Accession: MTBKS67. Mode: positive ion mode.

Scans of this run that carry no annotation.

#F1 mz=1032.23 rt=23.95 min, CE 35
474.26 668
518.30 243
784.20 999
786.98 393
884.76 232
996.11 505
997.24 132

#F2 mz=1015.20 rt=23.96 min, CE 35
853.54 999
917.72 695

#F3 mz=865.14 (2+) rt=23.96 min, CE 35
689.49 250
710.46 64
1030.10 999
1283.36 280

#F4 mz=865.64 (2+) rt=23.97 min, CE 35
505.78 451
511.09 222
583.08 168
615.34 275
617.11 263
689.47 982
703.31 999
821.51 334
833.15 196
848.29 254

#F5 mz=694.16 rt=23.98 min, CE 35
293.22 122
359.46 113
467.27 95
547.23 101
572.09 135
643.88 81
658.23 103
661.24 105
662.02 352
676.13 999

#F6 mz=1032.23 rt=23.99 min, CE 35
476.88 507
820.21 413
999.99 999

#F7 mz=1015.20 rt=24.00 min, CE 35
839.51 999
840.62 517

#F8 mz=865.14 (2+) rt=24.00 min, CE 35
511.16 999
650.50 243
652.50 594
829.16 629

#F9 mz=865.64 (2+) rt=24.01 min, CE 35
350.81 62
423.10 486
455.26 100
560.19 213
685.59 145
689.02 168
796.90 101
1002.44 999

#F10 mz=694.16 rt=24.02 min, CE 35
202.91 142
330.25 179
360.18 184
367.38 219
560.45 333
643.52 225
644.29 320
658.20 268
662.28 220
676.15 999

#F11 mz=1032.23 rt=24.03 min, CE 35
630.83 999
693.35 278
708.22 206
870.47 775

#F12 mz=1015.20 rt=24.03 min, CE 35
724.04 936
839.45 302
880.70 999
